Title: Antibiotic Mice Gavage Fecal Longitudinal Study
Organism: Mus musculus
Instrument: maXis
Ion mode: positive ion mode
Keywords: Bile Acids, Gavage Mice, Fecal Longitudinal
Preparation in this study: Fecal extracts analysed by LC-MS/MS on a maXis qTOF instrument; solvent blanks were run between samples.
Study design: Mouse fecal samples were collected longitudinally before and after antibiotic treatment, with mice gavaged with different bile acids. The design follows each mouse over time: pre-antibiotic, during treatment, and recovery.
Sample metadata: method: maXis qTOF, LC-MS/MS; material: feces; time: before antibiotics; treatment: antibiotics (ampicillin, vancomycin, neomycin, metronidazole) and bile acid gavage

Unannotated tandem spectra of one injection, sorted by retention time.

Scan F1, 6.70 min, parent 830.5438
strong (>30%): 518.3166
medium (5-30%): 104.1067 459.2463 460.2447 519.3192
weak (<5%): 520.3201

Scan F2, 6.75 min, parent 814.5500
strong (>30%): 104.1068 459.2464 518.3194
medium (5-30%): 105.1117 173.0888 192.0645 200.1333 270.1204 275.2325 393.2649 425.2797 460.2400 515.2796 518.2581 519.3188
weak (<5%): 145.0983 191.1540 270.1689

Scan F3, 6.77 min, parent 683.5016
strong (>30%): 683.5040
medium (5-30%): 185.1583 316.1220 393.2560 680.4476
weak (<5%): 134.1517 168.1108 180.1067 184.0708 189.1098 291.8783 317.2072 321.1472 408.2227 581.3819 623.3643

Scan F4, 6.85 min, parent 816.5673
strong (>30%): 485.2584 544.3360 545.3356
medium (5-30%): 104.1050 486.2678 546.3413
weak (<5%): 86.0965 95.0857 279.2274 340.2754 404.2852 413.2265 518.3142 522.3657 544.2512 546.2655 683.4180 753.3649

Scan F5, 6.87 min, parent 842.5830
strong (>30%): 104.1069 485.2589 544.3327
medium (5-30%): 486.2627 545.3359 546.3338
weak (<5%): 86.0946

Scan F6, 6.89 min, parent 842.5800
strong (>30%): 485.2621 544.3337 545.3359
medium (5-30%): 104.1071 486.2687 545.2687 546.3461
weak (<5%): 542.3162 544.2665

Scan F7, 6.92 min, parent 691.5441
strong (>30%): 357.2773 358.2774 396.2250
medium (5-30%): 97.0996 126.0192 189.1630 195.1302 201.0343 221.1470 245.2093 281.2450 330.2563 355.1696 390.2533 391.2416 394.2027 395.2180 397.2191

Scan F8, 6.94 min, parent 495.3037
strong (>30%): 98.9835 155.0094 184.0716
medium (5-30%): 104.1043 173.0213
weak (<5%): 81.9808 91.0526 95.0844 106.0652 116.9942 167.0640 185.0740 258.2767 327.2491

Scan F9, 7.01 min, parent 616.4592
strong (>30%): 317.2072
medium (5-30%): 129.0684 165.1235 175.1179 318.2073 321.2310
weak (<5%): 105.0676 133.0979 177.1530 180.1007 190.0621 198.1300 221.0996 263.1966 303.2004 321.1726 351.1780 535.1019

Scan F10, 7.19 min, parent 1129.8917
strong (>30%): 359.2904
medium (5-30%): 341.2823 360.2939
weak (<5%): 361.2977

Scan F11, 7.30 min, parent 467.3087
strong (>30%): 317.2401 467.3069
medium (5-30%): 117.0731 118.0814 151.0766 158.0579 184.0708 195.1268 226.1124 242.1416 265.0689 294.2897 311.1296 315.2334 318.2421 395.3275

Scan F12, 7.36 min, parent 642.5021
strong (>30%): 346.2697
medium (5-30%): 319.2189 320.2223 347.2695
weak (<5%): 317.2045 321.2337 345.2334

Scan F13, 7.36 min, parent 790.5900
strong (>30%): 467.3090 468.3122
medium (5-30%): 346.2697 466.2490 466.3078 467.2358 469.3252
weak (<5%): 149.1323 151.0755 207.0701 306.2491 324.2854 339.1968 355.1725 397.2310 458.2269 493.2797 551.4218

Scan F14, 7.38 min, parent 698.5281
strong (>30%): 346.2684
medium (5-30%): 347.2722 375.2488
weak (<5%): 376.2491

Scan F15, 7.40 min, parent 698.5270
strong (>30%): 346.2689
medium (5-30%): 347.2715 375.2486
weak (<5%): 347.2119 376.2545

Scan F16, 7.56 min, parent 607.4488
strong (>30%): 337.2295 607.4540
medium (5-30%): 165.0903 293.2074 338.2367
weak (<5%): 138.0542 147.0790 149.0955 162.9117 166.0885 188.0736 195.0930 217.1616 277.2167 305.1647 311.2669 336.3007 469.3339

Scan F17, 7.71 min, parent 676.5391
strong (>30%): 321.2339 322.2680 377.2635
medium (5-30%): 319.2188 323.2719 378.2651
weak (<5%): 136.0730 161.1351 179.0935 261.2260 288.0707 293.0875 312.1348 320.2148 359.2661 530.4035 579.4410 674.3613

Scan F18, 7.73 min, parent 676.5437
strong (>30%): 321.2386 322.2698 377.2639
medium (5-30%): 111.0798 121.1047 153.0924 161.1339 185.0996 295.2226 319.2209 320.2155 323.2765 378.2652 385.2944 399.1965 443.3074 471.3060 530.4299

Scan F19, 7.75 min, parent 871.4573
strong (>30%): 244.1293 377.2614
medium (5-30%): 162.9026 245.1302 246.1342 280.2382 287.0638 378.2672 391.2006 450.2700 515.3323 517.3629
weak (<5%): 197.1256 247.1486 431.3245 515.2809 517.1820 598.4632

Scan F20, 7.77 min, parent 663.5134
strong (>30%): 377.2635
medium (5-30%): 309.2364 310.2441 378.2661 661.4084
weak (<5%): 256.1609 311.1765 324.1840 379.3065

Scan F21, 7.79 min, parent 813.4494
strong (>30%): 377.2641
medium (5-30%): 184.0701 337.2714 371.1527 375.1158 377.2067 378.2711 380.2751 387.1526 413.1735 414.1971 427.1517 442.1742 443.1849 457.1626 458.3181 459.3318 463.2925

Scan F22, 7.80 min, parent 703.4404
strong (>30%): 229.1521
medium (5-30%): 120.0786 173.0729 183.1501 184.1537 213.1488 230.1614 238.1171 255.1536 269.1158 272.1009 279.2299 346.2734 347.1624 347.2657 348.2843 377.2626 397.3163

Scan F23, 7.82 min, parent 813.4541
strong (>30%): 377.2639
medium (5-30%): 184.0714 378.2671 387.1546 413.1746 414.1741 443.1817 444.1816 455.3065 457.3352 461.1960 461.2661 463.2698
weak (<5%): 377.1942 441.1781 445.1659 457.1685 462.2651

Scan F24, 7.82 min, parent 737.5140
strong (>30%): 377.2636 378.2665 379.2708
medium (5-30%): 263.2346 264.2364 337.2655 380.2690 409.1991 411.2052
weak (<5%): 263.1368 379.2138 381.2699 410.1960 412.1942

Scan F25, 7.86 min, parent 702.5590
strong (>30%): 348.2847 377.2651
medium (5-30%): 349.2880 378.2672

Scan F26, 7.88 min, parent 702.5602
strong (>30%): 348.2841 377.2639
medium (5-30%): 349.2883 378.2672
weak (<5%): 350.2885

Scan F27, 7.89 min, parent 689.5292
strong (>30%): 377.2618
medium (5-30%): 335.2510 378.2661
weak (<5%): 331.2220 379.2691

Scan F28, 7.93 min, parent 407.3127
strong (>30%): 123.0426
medium (5-30%): 79.0518 95.0852 104.0511 124.0502 137.0563 151.0729 177.0351 203.1467 301.2414 361.2999 380.3057

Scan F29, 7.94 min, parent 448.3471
strong (>30%): 151.0748
medium (5-30%): 137.0574 145.0255 150.0632 152.0723 153.0502 191.1093 430.3331
weak (<5%): 107.0503 119.0856 124.0806 136.0740 147.1130 149.0944 151.0217 151.0488 159.1194 189.1313

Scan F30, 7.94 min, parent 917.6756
strong (>30%): 470.3347 471.3413
medium (5-30%): 471.2725 472.3424
weak (<5%): 87.0801 463.2835 473.3436 867.5095
